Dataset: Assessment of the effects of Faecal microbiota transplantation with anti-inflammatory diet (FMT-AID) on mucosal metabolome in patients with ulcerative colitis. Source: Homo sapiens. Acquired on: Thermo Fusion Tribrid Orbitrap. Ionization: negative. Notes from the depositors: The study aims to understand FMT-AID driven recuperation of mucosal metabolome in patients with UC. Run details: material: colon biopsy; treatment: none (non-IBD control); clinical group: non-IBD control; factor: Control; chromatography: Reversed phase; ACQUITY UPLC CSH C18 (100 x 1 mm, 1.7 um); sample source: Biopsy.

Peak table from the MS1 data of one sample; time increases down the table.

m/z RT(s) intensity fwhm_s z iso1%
256.895 115 3.4e4 7 - -
240.049 115 3.1e4 9 - -
289.937 115 2.9e4 63 - -
161.914 115 2.1e4 18 - -
228.968 115 2.0e4 7 - -
244.963 115 2.0e4 7 - -
236.930 115 2.0e4 7 - -
205.936 115 2.0e4 9 - -
227.961 117 2.5e5 10 - -
144.923 117 2.2e5 26 - -
210.958 117 1.1e5 7 - -
173.926 117 1.1e5 12 - -
118.927 117 1.0e5 147 - -
210.982 117 1.0e5 9 - -
181.947 117 9.1e4 39 - -
129.936 117 8.7e4 10 - -
298.957 117 6.9e4 9 - -
256.964 117 6.9e4 7 - -
313.960 117 6.2e4 7 - -
232.951 117 6.1e4 7 - -
285.909 117 4.9e4 12 - -
295.949 117 4.9e4 9 - -
257.994 117 4.5e4 14 - -
252.917 117 3.5e4 10 - -
204.943 117 3.5e4 7 - -
161.936 117 3.4e4 11 - -
347.920 117 3.3e4 10 - -
151.016 117 3.3e4 7 - -
233.947 117 2.7e4 14 - -
89.027 117 2.1e4 23 - -
145.924 117 2.1e4 18 - -
221.947 117 2.0e4 9 - -
108.020 118 3.0e5 9 - -
236.004 118 2.9e5 11 - -
151.030 118 2.9e5 9 - -
270.985 118 2.8e5 11 - -
114.934 118 1.9e5 145 - -
247.094 118 1.8e5 16 - -
153.030 118 1.7e5 11 - -
187.003 118 1.5e5 9 - -
296.957 118 1.3e5 9 - -
370.995 118 1.0e5 9 - -
408.027 118 9.6e4 7 - -
290.944 118 8.4e4 11 - -
202.072 118 8.4e4 19 - -
105.019 118 8.2e4 23 - -
159.939 118 7.6e4 16 - -
151.032 118 7.4e4 9 - -
356.068 118 6.9e4 7 - -
351.072 118 6.2e4 7 - -
280.984 118 5.7e4 9 - -
230.952 118 5.7e4 7 - -
126.031 118 5.1e4 130 - -
167.021 118 4.9e4 9 - -
263.040 118 4.7e4 7 - -
189.000 118 4.5e4 9 - -
434.026 118 4.4e4 9 - -
233.008 118 4.4e4 7 - -
292.046 118 4.2e4 7 - -
327.998 118 4.1e4 7 - -
376.961 118 4.0e4 9 - -
251.952 118 3.9e4 9 - -
268.963 118 3.7e4 12 - -
287.001 118 3.2e4 9 - -
159.011 118 2.9e4 99 - -
267.025 118 2.2e4 14 - -
178.978 118 2.1e4 9 - -
315.969 118 2.1e4 12 - -
143.035 118 1.7e4 26 - -
151.029 120 2.2e5 13 - -
204.034 120 1.8e5 13 - -
300.026 120 1.7e5 16 - -
151.031 120 1.0e5 11 - -
506.064 120 9.2e4 7 - -
325.997 120 8.6e4 16 - -
151.021 120 8.2e4 13 - -
432.026 120 7.4e4 9 - -
238.026 120 6.9e4 14 - -
331.092 120 6.1e4 7 - -
569.095 120 5.9e4 7 - -
151.033 120 5.5e4 7 - -
354.083 120 4.9e4 9 - -
302.011 120 3.4e4 9 - -
399.080 120 3.3e4 21 - -
422.070 120 3.2e4 7 - -
270.976 120 3.0e4 7 - -
425.006 120 2.8e4 11 - -
451.038 120 2.5e4 9 - -
367.001 120 2.4e4 12 - -
240.023 120 2.3e4 12 - -
111.009 120 2.1e4 59 - -
126.056 120 2.1e4 7 - -
134.018 120 2.0e4 21 - -
147.066 120 1.9e4 7 - -
322.989 122 2.7e5 9 1 12
196.062 122 8.2e4 12 - -
404.132 122 6.1e4 7 - -
316.042 122 5.7e4 18 - -
456.085 122 4.9e4 14 - -
130.944 122 3.6e4 19 - -
212.057 122 3.3e4 10 - -
360.153 122 3.0e4 19 - -
399.097 122 3.0e4 10 - -
405.105 122 2.8e4 9 - -
382.046 122 2.5e4 7 - -
264.029 122 2.4e4 12 - -
163.040 122 2.4e4 14 - -
368.014 122 2.3e4 10 - -
192.023 122 2.0e4 32 - -
151.038 122 2.0e4 7 - -
448.104 124 1.4e5 9 - -
244.060 124 1.4e5 18 - -
289.077 124 1.3e5 18 - -
443.108 124 1.2e5 12 - -
575.026 124 7.2e4 10 - -
461.066 124 6.0e4 10 - -
310.025 124 5.3e4 14 - -
658.123 124 5.1e4 9 - -
377.085 124 4.5e4 12 - -
243.050 124 4.0e4 14 - -
492.125 124 4.0e4 10 - -
513.025 124 3.1e4 10 - -
413.088 124 2.9e4 14 - -
494.123 124 2.8e4 10 - -
453.101 124 2.7e4 12 - -
226.016 124 2.6e4 12 - -
435.089 124 2.6e4 32 - -
451.111 124 2.5e4 10 - -
133.992 124 2.4e4 30 - -
417.061 124 2.4e4 9 - -
163.025 124 2.4e4 75 - -
236.979 124 2.3e4 7 - -
112.015 124 2.1e4 126 - -
544.096 124 2.1e4 9 - -
462.093 124 2.1e4 7 - -
216.945 124 2.0e4 9 - -
294.047 124 2.0e4 7 - -
341.080 124 1.9e4 16 - -
287.053 124 1.8e4 12 - -
243.056 125 2.6e5 14 - -
523.054 125 2.3e5 10 1 20
289.059 125 1.9e5 14 - -
290.067 125 1.3e5 10 - -
446.119 125 1.2e5 12 1 18
306.048 125 1.2e5 10 - -
495.119 125 1.0e5 14 1 24
384.082 125 9.0e4 14 - -
279.030 125 8.2e4 14 - -
361.999 125 7.7e4 18 - -
289.056 125 7.6e4 14 - -
349.090 125 6.6e4 16 - -
333.058 125 4.9e4 16 - -
359.005 125 4.9e4 16 - -
243.074 125 4.9e4 14 - -
280.037 125 4.9e4 18 - -
355.056 125 4.3e4 14 - -
185.007 125 4.2e4 10 - -
279.028 125 3.1e4 14 - -
503.093 125 2.9e4 12 - -
88.988 125 2.9e4 98 - -
116.926 125 2.8e4 40 - -
265.045 125 2.8e4 12 - -
414.001 125 2.5e4 7 - -
281.027 125 2.5e4 14 - -
69.760 125 2.4e4 14 - -
293.064 125 2.3e4 7 - -
491.164 125 2.2e4 10 - -
468.101 125 2.0e4 10 - -
282.034 125 1.9e4 12 - -
166.051 125 1.7e4 40 - -
200.057 127 2.9e5 14 1 8
110.025 127 2.2e5 14 - -
275.053 127 1.1e5 12 - -
140.035 127 9.9e4 16 - -
443.072 127 8.2e4 16 - -
487.133 127 8.0e4 12 - -
363.022 127 8.0e4 16 - -
259.058 127 7.2e4 14 - -
122.025 127 6.8e4 39 - -
594.180 127 6.6e4 18 1 29
72.267 127 5.3e4 16 - -
317.063 127 5.0e4 16 - -
567.098 127 4.1e4 18 - -
721.119 127 4.0e4 9 - -
335.074 127 3.9e4 16 - -
514.107 127 3.5e4 10 - -
76.514 127 3.4e4 19 - -
72.267 127 3.3e4 14 - -
390.116 127 3.1e4 12 - -
411.087 127 3.0e4 14 - -
145.014 127 2.2e4 105 - -
76.515 127 2.1e4 18 - -
65.030 127 2.0e4 7 - -
545.036 127 1.9e4 9 - -
138.056 127 1.9e4 127 - -
608.144 127 1.9e4 9 - -
439.957 127 1.9e4 12 - -
398.999 127 1.7e4 10 - -
342.988 129 2.2e5 14 - -
540.045 129 2.1e5 12 1 21
341.031 129 1.8e5 16 - -
152.035 129 1.2e5 16 - -
66.143 129 4.9e4 10 - -
383.991 129 4.3e4 14 - -
328.041 129 3.8e4 14 - -
344.988 129 3.5e4 10 - -
241.942 129 2.9e4 9 - -
244.191 129 2.8e4 9 - -
67.961 129 2.8e4 12 - -
82.954 129 2.7e4 47 - -
277.068 129 2.7e4 10 - -
325.985 129 2.6e4 14 - -
374.158 129 2.5e4 9 - -
375.014 129 2.4e4 18 - -
303.019 129 2.3e4 12 - -
74.345 129 2.2e4 12 - -
576.020 129 2.2e4 9 - -
357.043 129 2.2e4 9 - -
386.006 129 2.1e4 10 - -
608.032 129 2.1e4 10 - -
460.999 129 2.0e4 10 - -
458.119 129 1.8e4 9 - -
357.056 130 2.7e5 16 1 13
289.061 130 1.7e5 14 - -
327.024 130 1.6e5 19 1 12
301.022 130 8.7e4 14 - -
347.074 130 8.1e4 19 - -
409.027 130 7.5e4 18 - -
455.973 130 4.0e4 10 - -
332.959 130 3.0e4 12 - -
347.027 130 2.9e4 16 - -
410.975 130 2.7e4 9 - -
309.067 130 2.4e4 18 - -
437.968 130 2.3e4 10 - -
431.009 130 2.3e4 14 - -
373.021 130 2.2e4 9 - -
124.040 130 2.2e4 19 - -
182.046 130 2.1e4 10 - -
373.210 130 1.8e4 32 - -
75.009 132 2.0e5 105 - -
379.038 132 1.7e5 12 1 12
307.056 132 1.6e5 19 - -
306.049 132 1.2e5 18 - -
269.059 132 8.7e4 18 - -
377.957 132 8.2e4 19 - -
404.976 132 4.8e4 16 - -
369.009 132 3.4e4 12 - -
367.928 132 3.3e4 14 - -
476.083 132 2.5e4 10 - -
379.954 132 2.5e4 14 - -
350.066 132 2.3e4 11 - -
355.076 132 2.3e4 21 - -
369.925 132 2.2e4 10 - -
268.063 132 2.0e4 10 - -
385.990 132 2.0e4 12 - -
306.050 134 1.3e5 9 - -
191.946 134 5.1e4 28 - -
525.047 134 4.3e4 16 - -
561.172 134 4.2e4 11 - -
541.062 134 3.9e4 11 - -
471.080 134 2.5e4 12 - -
304.116 134 2.0e4 13 - -
490.065 134 1.7e4 9 - -
347.110 136 1.8e5 7 - -
318.077 136 8.9e4 11 - -
245.114 136 3.5e4 26 - -
188.057 138 2.0e5 23 - -
171.027 138 1.7e5 9 - -
333.052 138 9.5e4 9 - -
247.963 138 5.3e4 9 - -
185.963 138 5.0e4 9 - -
202.965 138 3.8e4 9 - -
332.055 138 2.9e4 19 - -
415.079 138 2.6e4 14 - -
275.089 138 2.2e4 30 - -
232.998 138 2.1e4 7 - -
149.024 138 2.0e4 115 - -
342.120 138 1.9e4 18 - -
363.108 139 2.6e5 12 1 12
129.976 139 1.2e5 33 - -
105.019 139 1.0e5 85 - -
231.020 139 6.7e4 18 - -
361.108 139 6.6e4 14 - -
428.087 139 5.0e4 14 - -
293.008 139 4.8e4 18 - -
316.110 139 4.6e4 12 - -
260.046 139 4.5e4 18 - -
207.051 139 4.3e4 171 - -
423.096 139 3.9e4 12 - -
88.004 139 3.8e4 173 - -
445.189 139 3.5e4 9 - -
375.027 139 3.4e4 14 - -
413.106 139 3.3e4 18 - -
228.064 139 3.2e4 106 - -
404.110 139 3.1e4 12 - -
367.100 139 3.1e4 23 - -
113.024 139 3.1e4 173 - -
508.185 139 3.0e4 11 - -
576.284 139 2.8e4 9 - -
380.098 139 2.8e4 11 - -
429.096 139 2.6e4 11 - -
284.026 139 2.5e4 16 - -
230.013 139 2.5e4 16 - -
480.059 139 2.3e4 9 - -
162.077 139 2.3e4 12 - -
325.089 139 2.0e4 14 - -
319.000 139 1.9e4 12 - -
491.195 141 2.4e5 12 1 20
164.957 141 2.1e5 110 - -
412.071 141 1.2e5 12 - -
319.036 141 1.1e5 16 - -
213.010 141 1.0e5 14 - -
317.021 141 8.0e4 18 - -
326.982 141 7.7e4 19 - -
344.006 141 6.3e4 16 - -
327.990 141 4.7e4 18 - -
431.095 141 4.3e4 14 - -
476.111 141 4.2e4 12 - -
432.030 141 4.1e4 14 - -
274.023 141 3.6e4 16 - -
285.032 141 3.4e4 19 - -
198.075 141 3.3e4 14 - -
128.072 141 3.3e4 21 - -
396.076 141 3.2e4 12 - -
161.914 141 3.0e4 18 - -
350.071 141 2.7e4 11 - -
412.062 141 2.7e4 12 - -
226.928 141 2.3e4 101 - -
177.021 141 2.2e4 59 - -
402.111 141 2.2e4 9 - -
358.104 141 2.1e4 9 - -
559.182 141 2.0e4 7 - -
146.082 141 1.7e4 11 - -
121.944 141 1.7e4 21 - -
321.016 143 2.5e5 18 1 8
175.025 143 2.0e5 18 - -
265.989 143 8.8e4 18 - -
474.093 143 8.4e4 14 1 19
166.975 143 6.9e4 67 - -
368.992 143 4.5e4 16 - -
264.981 143 3.9e4 18 - -
491.158 143 3.8e4 9 - -
232.945 143 3.6e4 103 - -
353.079 143 3.3e4 14 - -
157.014 143 3.2e4 19 - -
534.117 143 2.9e4 16 - -
213.125 143 2.7e4 25 - -
267.986 143 2.5e4 14 - -
346.024 143 2.5e4 12 - -
316.953 143 2.1e4 14 - -
298.070 143 2.1e4 12 - -
102.020 143 2.0e4 131 - -
411.993 143 1.9e4 12 - -
238.913 143 1.7e4 59 - -
198.038 145 2.4e5 14 - -
215.029 145 9.2e4 12 - -
199.981 145 8.4e4 33 - -
360.063 145 7.2e4 10 - -
370.998 145 5.4e4 16 - -
115.040 145 5.1e4 207 - -
271.058 145 4.6e4 44 - -
188.010 145 4.5e4 12 - -
280.014 145 3.8e4 19 - -
147.066 145 3.5e4 12 - -
250.010 145 3.2e4 14 - -
324.993 145 3.1e4 18 - -
266.026 145 2.7e4 12 - -
246.062 145 2.7e4 10 - -
346.941 145 2.6e4 14 - -
228.028 145 2.5e4 10 - -
216.854 145 2.4e4 108 - -
148.007 145 2.3e4 35 - -
205.035 145 2.2e4 45 - -
394.969 145 2.1e4 14 - -
445.152 145 2.1e4 7 - -
266.989 145 2.0e4 33 - -
273.015 145 1.8e4 16 - -
361.072 145 1.7e4 9 - -
230.115 145 1.7e4 19 - -
212.981 146 4.9e4 35 - -
389.003 146 4.6e4 18 - -
217.083 146 3.7e4 14 - -
166.018 146 3.4e4 51 - -
103.004 146 2.6e4 92 - -
342.998 146 2.6e4 16 - -
268.044 146 2.3e4 10 - -
456.991 146 2.1e4 12 - -
260.009 146 1.9e4 9 - -
229.976 148 3.9e4 14 - -
274.974 148 3.1e4 12 - -
190.044 148 3.1e4 18 - -
174.077 148 2.9e4 12 - -
156.067 148 2.5e4 115 - -
174.002 148 2.4e4 45 - -
203.035 148 2.0e4 24 - -
290.929 148 1.7e4 12 - -
171.947 150 1.3e5 29 - -
234.963 150 4.6e4 31 - -
212.974 150 2.9e4 9 - -
161.009 150 2.8e4 40 - -
